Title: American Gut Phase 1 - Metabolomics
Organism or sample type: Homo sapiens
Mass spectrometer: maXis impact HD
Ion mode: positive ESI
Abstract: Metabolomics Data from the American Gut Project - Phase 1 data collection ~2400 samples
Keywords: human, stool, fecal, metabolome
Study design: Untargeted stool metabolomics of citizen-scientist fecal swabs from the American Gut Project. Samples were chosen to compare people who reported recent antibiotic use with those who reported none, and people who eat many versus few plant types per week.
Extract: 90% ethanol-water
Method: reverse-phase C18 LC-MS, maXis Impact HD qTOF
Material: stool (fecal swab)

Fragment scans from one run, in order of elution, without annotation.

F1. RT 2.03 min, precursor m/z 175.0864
[87.0463,0.27];[116.9762,0.11];[133.9088,0.22];[142.0113,0.19];[157.0780,0.70];[168.0325,0.16];[175.0897,1.00]

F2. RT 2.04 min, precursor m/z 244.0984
[84.0381,0.05];[86.0560,0.05];[108.0461,0.18];[123.0446,0.06];[137.1300,0.05];[147.0411,0.07];[170.0512,0.07];[191.0235,0.06];[197.0934,0.06];[199.0546,0.06];[201.9548,0.06];[227.0965,0.07];[240.9435,0.05];[244.0957,1.00]

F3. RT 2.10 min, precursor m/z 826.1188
[170.0578,0.06];[188.0675,0.21];[205.0950,0.14];[206.0968,0.08];[293.0013,0.04];[413.9784,0.05];[475.9880,0.04];[539.9900,0.06];[558.0150,0.05];[620.5872,0.05];[622.0270,1.00];[623.0350,0.10]

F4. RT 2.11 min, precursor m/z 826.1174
[188.0708,0.22];[205.0935,0.16];[540.0033,0.06];[622.0269,1.00];[623.0373,0.11]

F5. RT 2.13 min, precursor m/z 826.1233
[146.0592,0.04];[188.0697,0.17];[205.0949,0.21];[206.1082,0.05];[353.9500,0.04];[413.9773,0.06];[540.0002,0.07];[622.0298,1.00];[623.0310,0.17];[624.0337,0.08]

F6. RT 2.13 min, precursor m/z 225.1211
[80.0475,0.09];[83.0473,0.07];[88.0427,0.08];[107.0607,0.09];[121.0565,0.07];[123.1178,0.07];[126.0530,0.19];[134.0590,0.14];[151.0667,0.07];[182.0613,0.08];[185.9598,0.07];[198.0998,0.07];[207.1099,1.00];[221.9617,0.07]

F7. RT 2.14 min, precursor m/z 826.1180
[188.0688,0.23];[205.0953,0.33];[540.0015,0.07];[622.0293,1.00];[623.0320,0.17]

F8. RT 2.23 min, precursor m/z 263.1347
[261.1308,1.00];[263.1351,0.41]

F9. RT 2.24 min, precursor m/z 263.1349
[261.1300,1.00];[263.1356,0.41]

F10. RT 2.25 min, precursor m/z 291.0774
[101.0578,0.19];[165.0567,0.16];[193.1359,0.12];[195.0533,0.12];[207.0547,0.17];[211.0883,0.11];[219.0322,0.16];[221.0678,0.17];[231.0813,0.14];[273.1225,0.13];[275.1256,0.12];[289.0868,0.92];[289.1666,0.18];[291.0816,1.00]

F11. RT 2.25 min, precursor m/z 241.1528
[89.0590,1.00];[90.0630,0.85];[133.0862,0.77];[134.0878,0.62];[135.0895,0.09];[177.1103,0.17];[178.1165,0.30];[179.1179,0.09];[195.1176,0.12];[196.1250,0.12];[197.1305,0.12];[204.1090,0.08];[239.1423,0.13];[241.1532,0.29]

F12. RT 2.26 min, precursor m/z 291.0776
[161.1105,0.07];[177.0414,0.07];[191.0251,0.07];[197.0379,0.08];[203.0617,0.10];[243.1445,0.10];[244.1495,0.10];[246.1165,0.08];[247.1210,0.10];[265.0906,0.08];[271.1092,0.11];[272.1037,0.07];[289.0894,1.00];[291.0793,0.75]

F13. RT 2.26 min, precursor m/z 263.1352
[261.1303,1.00];[263.1357,0.45]

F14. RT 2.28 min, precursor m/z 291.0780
[120.0633,0.16];[131.0566,0.09];[143.0721,0.10];[195.0561,0.10];[225.1132,0.09];[231.0871,0.11];[239.1246,0.10];[245.1276,0.12];[265.0913,0.13];[271.1133,0.11];[280.0556,0.15];[284.1396,0.10];[289.0876,1.00];[291.0820,0.78]

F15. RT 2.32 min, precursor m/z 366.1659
[130.0842,0.09];[142.0479,0.16];[144.0654,0.12];[170.0406,0.12];[180.1080,0.11];[187.0800,0.12];[187.1042,0.13];[251.0807,0.24];[264.0657,0.11];[277.1260,0.10];[322.1070,0.09];[332.1595,0.11];[333.1640,0.10];[366.1638,1.00]

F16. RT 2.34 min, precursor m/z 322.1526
[85.0835,0.05];[111.0451,0.05];[121.0635,0.04];[125.0962,0.04];[162.0451,0.04];[168.0673,0.05];[175.1211,0.05];[189.1086,0.06];[263.0530,0.05];[280.1103,0.05];[297.0720,0.06];[303.1424,1.00];[304.1454,0.11];[322.1488,0.41]

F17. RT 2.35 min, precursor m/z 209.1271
[82.0605,0.06];[103.0749,0.06];[126.9884,0.06];[134.0940,0.06];[147.0950,0.07];[154.0574,0.06];[165.1047,0.07];[181.1324,0.07];[182.0840,0.06];[191.1216,0.06];[192.0621,0.10];[192.1071,0.07];[206.0653,0.06];[209.1285,1.00]

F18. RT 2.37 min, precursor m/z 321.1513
[133.1075,0.05];[143.0421,0.05];[161.0122,0.05];[163.0339,0.06];[164.0716,0.07];[186.0301,0.06];[209.0656,0.06];[211.1501,0.06];[226.0664,0.06];[258.0710,0.05];[273.1471,0.05];[303.1416,0.31];[319.1330,1.00];[321.1497,0.69]

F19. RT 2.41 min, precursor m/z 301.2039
[89.0591,0.27];[133.0844,0.25];[177.1109,0.15];[283.1746,1.00];[284.1773,0.16]

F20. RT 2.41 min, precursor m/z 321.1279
[319.0846,0.05];[319.1356,1.00];[321.1303,0.36]

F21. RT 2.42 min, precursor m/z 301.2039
[89.0591,0.23];[133.0849,0.27];[177.1113,0.14];[283.1740,1.00];[284.1778,0.15]

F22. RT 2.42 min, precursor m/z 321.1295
[261.1313,0.09];[319.1353,1.00];[321.1311,0.16]

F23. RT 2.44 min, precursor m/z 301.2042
[89.0592,0.27];[133.0851,0.26];[177.1111,0.14];[283.1738,1.00];[284.1774,0.14]

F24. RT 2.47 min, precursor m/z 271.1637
[128.1076,0.06];[154.0859,0.12];[157.0664,0.06];[164.0925,0.06];[169.9872,0.06];[183.0339,0.10];[183.1323,0.06];[186.1236,0.07];[193.0658,0.07];[206.0969,0.06];[207.0668,0.06];[213.0457,0.08];[250.0128,0.11];[271.1667,1.00]

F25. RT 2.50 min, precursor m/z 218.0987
[84.9607,0.13];[95.0253,0.15];[104.0293,0.28];[113.0357,0.49];[114.0384,0.17];[122.0405,0.60];[143.0836,0.14];[156.9981,0.17];[161.0645,0.63];[170.0683,1.00];[171.0285,0.33];[189.0243,0.19];[195.0653,0.21];[207.0506,0.50]

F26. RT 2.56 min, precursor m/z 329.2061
[89.0590,0.96];[90.0623,0.07];[133.0850,1.00];[134.0887,0.11];[177.1113,0.42];[221.1384,0.09];[239.1475,0.10];[283.1735,0.08];[327.2001,0.92]

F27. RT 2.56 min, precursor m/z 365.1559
[305.1539,0.10];[363.1623,1.00];[365.1561,0.94]

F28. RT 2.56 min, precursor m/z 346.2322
[89.0590,0.42];[133.0848,0.42];[134.0880,0.05];[177.1114,0.19];[221.1371,0.06];[327.2007,1.00];[328.2038,0.28];[329.2065,0.06];[344.2276,0.07]

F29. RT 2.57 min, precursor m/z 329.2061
[89.0591,0.82];[90.0626,0.05];[133.0849,1.00];[134.0884,0.11];[177.1108,0.38];[178.1158,0.05];[221.1380,0.08];[239.1487,0.08];[283.1739,0.10];[327.2007,0.93]

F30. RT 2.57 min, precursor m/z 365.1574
[305.1578,0.12];[363.1621,1.00];[365.1599,0.19]

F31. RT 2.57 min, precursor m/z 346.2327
[89.0591,0.41];[133.0852,0.42];[134.0875,0.04];[177.1116,0.19];[221.1376,0.04];[283.1743,0.04];[327.2007,1.00];[328.2034,0.27];[329.2039,0.05];[344.2261,0.06]

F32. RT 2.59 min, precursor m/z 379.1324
[251.0788,0.04];[319.1359,0.17];[377.1417,1.00];[379.1327,0.68]

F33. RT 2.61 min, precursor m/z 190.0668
[87.0142,0.08];[91.0259,0.11];[121.0606,0.05];[124.9732,0.06];[126.0417,0.06];[139.0529,0.15];[139.9840,0.06];[142.9597,0.05];[143.0002,0.08];[148.0558,0.08];[158.0114,0.05];[161.0664,0.44];[172.1400,0.08];[190.0671,1.00]

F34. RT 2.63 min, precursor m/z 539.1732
[133.0847,0.10];[183.0891,0.04];[205.0832,0.04];[282.1318,0.04];[376.1992,0.04];[406.1271,0.04];[419.2283,0.17];[437.2414,0.11];[439.2408,0.06];[505.1319,0.05];[523.2501,0.08];[537.1896,0.07];[537.2630,0.06];[539.1733,1.00]

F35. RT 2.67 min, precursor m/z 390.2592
[89.0590,0.39];[133.0848,0.39];[177.1106,0.20];[205.0908,0.04];[221.1373,0.06];[371.2267,1.00];[372.2299,0.25];[373.2319,0.04];[388.2532,0.15]

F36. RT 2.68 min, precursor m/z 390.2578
[89.0589,0.36];[133.0848,0.38];[177.1113,0.20];[205.0895,0.04];[221.1379,0.06];[371.2264,1.00];[372.2300,0.26];[388.2535,0.16]

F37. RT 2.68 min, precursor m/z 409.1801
[349.1826,0.09];[407.1885,1.00];[409.1839,0.37]

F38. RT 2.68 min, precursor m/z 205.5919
[89.0587,0.13];[118.9990,0.06];[126.0446,0.05];[139.0486,0.13];[145.0173,0.23];[158.1174,0.05];[161.0635,0.92];[163.0276,0.12];[174.0759,0.13];[181.0392,0.05];[183.0766,1.00];[184.0789,0.06];[189.0418,0.16];[192.0679,0.06]

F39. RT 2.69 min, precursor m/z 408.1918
[349.1820,0.52];[350.1854,0.09];[408.1909,1.00]

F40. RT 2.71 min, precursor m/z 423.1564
[147.1142,0.05];[189.0419,0.05];[214.1042,0.06];[233.0671,0.06];[247.0862,0.04];[305.1586,0.08];[363.1561,0.08];[364.1642,0.05];[421.1658,1.00];[423.1591,0.69]

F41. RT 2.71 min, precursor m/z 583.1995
[115.0725,0.04];[179.1492,0.05];[251.0896,0.04];[266.1568,0.04];[271.0269,0.05];[288.9881,0.04];[312.1892,0.04];[409.1742,0.04];[463.2463,0.17];[481.2675,0.12];[483.2783,0.06];[558.0054,0.05];[567.2817,0.05];[583.2023,1.00]

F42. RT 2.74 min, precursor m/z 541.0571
[156.0101,0.43];[271.0313,1.00];[272.0333,0.16];[273.0267,0.08]

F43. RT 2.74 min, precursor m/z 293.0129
[88.0424,0.08];[96.0361,0.05];[100.1091,0.05];[106.0608,0.05];[128.1076,0.09];[129.0627,0.08];[158.0051,0.05];[158.0518,0.08];[164.0654,0.06];[193.1385,0.06];[217.1240,0.06];[245.0953,0.06];[275.1193,0.06];[293.0127,1.00]

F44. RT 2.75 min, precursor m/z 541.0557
[156.0098,0.32];[271.0306,1.00];[272.0321,0.10];[273.0289,0.06]

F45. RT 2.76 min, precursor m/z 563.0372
[133.0873,0.06];[271.0293,0.15];[273.0403,0.07];[292.1143,0.08];[293.0120,1.00];[294.0163,0.15];[295.0182,0.06];[297.1620,0.06];[311.0268,0.06];[481.2612,0.09];[549.2823,0.05];[560.2637,0.06];[561.2277,0.05];[561.2806,0.07]

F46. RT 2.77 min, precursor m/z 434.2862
[89.0591,0.29];[133.0849,0.36];[177.1111,0.20];[221.1373,0.07];[371.2262,0.04];[415.2534,1.00];[416.2568,0.24];[417.2588,0.06];[432.2799,0.32]

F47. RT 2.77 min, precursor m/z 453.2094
[451.2131,0.51];[453.2097,1.00]

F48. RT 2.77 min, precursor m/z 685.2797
[89.0591,0.18];[133.0853,0.28];[156.0103,0.08];[177.1118,0.10];[271.0309,0.11];[415.2531,1.00];[416.2561,0.22];[417.2617,0.05]

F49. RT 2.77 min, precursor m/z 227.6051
[126.0419,0.08];[139.0498,0.10];[145.0158,0.21];[148.0598,0.07];[161.0638,0.46];[163.0252,0.13];[174.0719,0.08];[181.0394,0.05];[183.0775,0.36];[185.0747,0.05];[189.0421,0.31];[196.0856,0.06];[205.0911,1.00];[207.0518,0.29]

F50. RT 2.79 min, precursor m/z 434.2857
[89.0591,0.27];[133.0850,0.34];[177.1111,0.21];[221.1370,0.07];[415.2532,1.00];[416.2566,0.25];[417.2574,0.05];[432.2797,0.33]

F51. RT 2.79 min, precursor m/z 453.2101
[393.2096,0.10];[451.2144,1.00];[453.2119,0.14]

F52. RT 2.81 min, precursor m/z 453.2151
[393.2085,0.12];[451.2149,1.00];[453.2138,0.09]

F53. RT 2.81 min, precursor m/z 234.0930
[105.0734,0.06];[126.0435,0.14];[132.9577,0.05];[139.0508,0.09];[152.0610,0.08];[161.0620,0.10];[168.0580,0.05];[183.0772,0.13];[190.1229,0.07];[202.0676,0.07];[205.0863,0.16];[207.0536,0.13];[212.0879,0.07];[234.0932,1.00]

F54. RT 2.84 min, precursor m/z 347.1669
[87.0381,0.02];[89.0576,0.02];[146.0716,0.02];[160.0931,0.02];[175.1050,0.02];[202.1065,0.02];[237.0935,0.02];[249.1254,0.04];[264.1147,0.02];[286.1452,0.02];[290.1542,0.03];[317.0546,0.03];[345.1476,0.13];[347.1671,1.00]

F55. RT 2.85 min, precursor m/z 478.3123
[89.0590,0.47];[133.0849,0.50];[134.0883,0.05];[177.1112,0.25];[221.1368,0.08];[265.1640,0.04];[415.2530,0.04];[459.2795,1.00];[460.2827,0.26];[461.2846,0.05];[476.3061,0.51]

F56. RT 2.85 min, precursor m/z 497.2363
[495.2411,0.53];[497.2339,1.00]

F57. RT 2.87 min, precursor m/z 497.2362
[495.2407,0.56];[497.2355,1.00]

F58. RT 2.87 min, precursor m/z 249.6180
[89.0568,0.08];[139.0514,0.16];[145.0161,0.17];[161.0642,0.43];[163.0285,0.19];[174.0710,0.08];[183.0759,0.30];[189.0426,0.30];[196.0857,0.15];[205.0892,0.46];[207.0536,0.31];[225.0650,0.08];[227.1026,1.00];[233.0696,0.49]

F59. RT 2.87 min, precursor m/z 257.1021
[89.0575,0.13];[146.0405,0.15];[147.0390,0.20];[160.0459,0.17];[178.9990,0.12];[182.0589,0.22];[183.0795,0.13];[204.0688,0.11];[205.0168,0.32];[205.0745,0.13];[226.0865,0.16];[235.0879,0.21];[249.0407,0.16];[257.1018,1.00]

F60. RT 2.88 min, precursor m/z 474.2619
[89.0590,0.26];[133.0849,0.31];[177.1111,0.17];[221.1376,0.06];[459.2797,1.00];[460.2834,0.15]
